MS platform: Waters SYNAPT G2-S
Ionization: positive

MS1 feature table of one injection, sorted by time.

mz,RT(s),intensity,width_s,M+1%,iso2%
262.023,86,8.6e2,14,-,-
267.135,86,8.5e2,7,-,-
447.090,86,8.2e2,9,-,-
473.081,86,7.2e2,17,-,-
435.091,86,6.9e2,14,-,-
273.093,86,6.7e2,9,-,-
397.161,86,6.6e2,15,-,-
195.076,86,6.6e2,7,-,-
254.018,86,6.3e2,11,-,-
427.169,86,6.3e2,9,-,-
329.152,86,6.2e2,13,-,-
431.113,86,6.1e2,10,-,-
253.155,86,6.1e2,12,-,-
194.079,86,6.0e2,11,-,-
325.084,86,5.9e2,10,-,-
205.099,86,5.8e2,20,-,-
297.166,86,5.7e2,10,-,-
250.142,86,5.4e2,12,-,-
284.147,86,5.3e2,11,-,-
401.152,86,5.2e2,8,-,-
128.081,86,5.1e2,14,-,-
301.124,86,5.1e2,10,-,-
336.114,86,5.0e2,12,-,-
218.077,86,5.0e2,23,-,-
200.106,86,4.9e2,6,-,-
178.086,86,4.5e2,15,-,-
303.138,86,4.5e2,21,-,-
281.148,86,4.4e2,18,-,-
290.075,86,4.4e2,20,-,-
457.070,86,4.3e2,18,-,-
237.135,86,4.2e2,12,-,-
190.107,86,4.1e2,21,-,-
285.075,86,4.0e2,10,-,-
370.957,86,3.9e2,5,-,-
358.146,86,3.8e2,5,-,-
335.124,86,3.7e2,8,-,-
284.109,87,1.9e3,12,22,-
282.117,87,1.7e3,11,-,-
201.159,87,1.4e3,4,-,-
289.115,87,1.3e3,28,-,-
270.076,87,1.2e3,11,-,-
409.181,87,1.2e3,10,-,-
248.125,87,1.2e3,10,-,-
268.004,87,1.1e3,10,-,-
180.087,87,9.8e2,9,-,-
455.061,87,8.8e2,10,-,-
255.074,87,8.5e2,18,-,-
186.123,87,7.5e2,10,-,-
439.171,87,7.3e2,24,-,-
157.097,87,7.3e2,9,-,-
139.086,87,7.1e2,9,-,-
224.112,87,7.0e2,12,-,-
417.130,87,6.7e2,14,-,-
409.164,87,6.6e2,12,-,-
227.101,87,6.5e2,12,-,-
243.097,87,6.0e2,6,-,-
463.250,87,5.9e2,13,-,-
308.085,87,5.6e2,13,-,-
355.098,87,5.6e2,28,-,-
169.133,87,5.4e2,11,-,-
271.047,87,5.1e2,9,-,-
313.134,87,5.1e2,15,-,-
311.124,87,5.1e2,30,-,-
158.025,87,5.0e2,15,-,-
246.111,87,5.0e2,17,-,-
200.091,87,4.9e2,17,-,-
557.066,87,4.3e2,17,-,-
395.147,87,4.1e2,10,-,-
393.187,87,4.1e2,9,-,-
167.083,87,3.9e2,10,-,-
198.112,87,3.7e2,13,-,-
212.164,88,1.8e3,5,-,-
372.236,88,1.7e3,12,28,-
194.190,88,1.5e3,14,-,-
148.075,88,1.4e3,5,-,-
230.138,88,1.3e3,18,-,-
137.060,88,1.2e3,6,-,-
519.110,88,9.4e2,29,-,-
138.054,88,7.8e2,18,-,-
297.144,88,7.7e2,16,-,-
112.075,88,7.6e2,10,-,-
216.101,88,7.2e2,6,-,-
173.092,88,7.0e2,12,-,-
172.096,88,6.5e2,14,-,-
211.107,88,6.4e2,7,-,-
126.066,88,6.1e2,9,-,-
780.149,88,5.8e2,14,-,-
194.153,88,5.6e2,19,-,-
132.101,88,5.4e2,8,-,-
273.058,88,4.9e2,10,-,-
237.123,88,4.7e2,7,-,-
175.086,88,4.6e2,13,-,-
457.108,88,4.6e2,12,-,-
186.087,88,4.5e2,22,-,-
240.086,88,4.4e2,11,-,-
269.079,88,4.4e2,16,-,-
151.076,88,4.4e2,13,-,-
193.071,88,4.3e2,27,-,-
280.151,88,4.3e2,8,-,-
229.153,88,4.0e2,15,-,-
